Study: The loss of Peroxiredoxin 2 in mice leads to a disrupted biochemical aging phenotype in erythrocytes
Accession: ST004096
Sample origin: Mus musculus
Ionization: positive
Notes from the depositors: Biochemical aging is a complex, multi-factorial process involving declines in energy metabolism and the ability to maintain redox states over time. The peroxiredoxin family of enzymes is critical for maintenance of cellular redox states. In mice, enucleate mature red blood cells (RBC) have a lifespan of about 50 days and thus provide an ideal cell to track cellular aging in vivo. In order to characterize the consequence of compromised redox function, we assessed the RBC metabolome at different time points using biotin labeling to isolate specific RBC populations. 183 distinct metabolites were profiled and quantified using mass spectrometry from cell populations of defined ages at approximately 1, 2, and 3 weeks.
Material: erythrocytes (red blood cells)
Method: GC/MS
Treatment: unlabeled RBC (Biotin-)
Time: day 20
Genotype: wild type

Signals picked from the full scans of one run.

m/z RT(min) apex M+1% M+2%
148.2 14.73 1.3e6 - -
173.2 14.73 1.2e6 - -
217.3 14.73 1.2e6 - -
199.2 14.73 1.2e6 - -
134.2 14.73 1.2e6 - -
108.2 14.73 1.2e6 - -
72.1 14.73 1.1e6 - -
443.4 14.73 1.1e6 28 7
157.1 14.73 1.1e6 - -
215.2 14.73 1.1e6 - -
111.1 14.73 1.1e6 - -
94.1 14.73 1.0e6 - -
122.1 14.73 1.0e6 - -
92.1 14.73 9.8e5 - -
77.1 14.73 9.5e5 - -
177.2 14.73 9.0e5 - -
193.2 14.73 8.7e5 - -
189.2 14.73 8.7e5 - -
158.2 14.73 8.6e5 - -
201.2 14.73 8.5e5 - -
155.1 14.73 8.5e5 - -
56.2 14.73 8.1e5 - -
115.1 14.73 8.1e5 - -
185.2 14.73 8.0e5 - -
137.2 14.73 7.9e5 - -
171.2 14.73 7.8e5 - -
214.3 14.73 7.8e5 - -
206.3 14.73 7.7e5 - -
70.2 14.73 7.6e5 - -
191.2 14.73 7.5e5 - -
259.3 14.73 7.5e5 - -
233.3 14.73 7.2e5 - -
116.3 14.73 7.1e5 - -
174.2 14.73 7.0e5 - -
301.4 14.73 7.0e5 34 19
104.1 14.73 6.7e5 - -
142.1 14.73 6.6e5 - -
162.2 14.73 6.5e5 - -
274.4 14.73 6.4e5 - -
245.3 14.73 6.3e5 - -
172.3 14.73 6.3e5 - -
80.1 14.73 6.0e5 - -
246.3 14.73 6.0e5 - -
187.3 14.73 6.0e5 - -
82.2 14.73 5.8e5 - -
68.1 14.73 5.7e5 - -
227.3 14.73 5.6e5 - -
197.2 14.73 5.6e5 - -
85.1 14.73 5.6e5 - -
169.1 14.73 5.3e5 - -
179.2 14.73 5.2e5 - -
200.3 14.73 5.2e5 - -
181.2 14.73 5.1e5 - -
340.3 14.73 4.9e5 - -
156.2 14.73 4.8e5 - -
101.0 14.73 4.8e5 - -
352.2 14.73 4.7e5 - -
229.2 14.73 4.7e5 - -
273.4 14.73 4.6e5 - -
186.3 14.73 4.6e5 - -
228.3 14.73 4.6e5 - -
196.3 14.73 4.5e5 - -
366.4 14.73 4.4e5 - -
188.2 14.73 4.4e5 - -
198.3 14.73 4.3e5 - -
103.1 14.73 4.2e5 - -
66.2 14.73 4.2e5 - -
195.2 14.73 4.2e5 - -
183.2 14.73 4.1e5 - -
190.2 14.73 3.9e5 - -
141.1 14.73 3.8e5 - -
241.2 14.73 3.8e5 - -
212.4 14.73 3.8e5 - -
216.3 14.73 3.7e5 - -
78.2 14.73 3.7e5 - -
90.2 14.73 3.7e5 - -
283.2 14.73 3.6e5 - -
282.1 14.73 3.5e5 - -
154.3 14.73 3.4e5 - -
202.2 14.73 3.4e5 - -
339.3 14.73 3.3e5 - -
53.1 14.73 3.2e5 - -
184.2 14.73 3.0e5 - -
231.2 14.73 2.9e5 - -
367.6 14.73 4.4e5 - -
254.1 14.73 3.0e5 - -
206.3 14.84 3.8e5 - -
72.5 15.02 5.2e5 - -
206.3 15.06 4.3e5 - -
206.7 15.14 7.3e5 - -
206.2 15.31 3.1e5 - -
206.6 15.41 5.7e5 - -
280.6 15.42 3.1e5 - -
206.3 15.61 4.9e5 - -
341.1 15.64 5.9e5 - -
72.4 15.67 3.6e5 - -
206.4 15.69 3.9e5 - -
133.1 15.73 3.1e5 - -
206.2 15.90 4.0e5 - -
311.3 15.93 3.3e5 - -
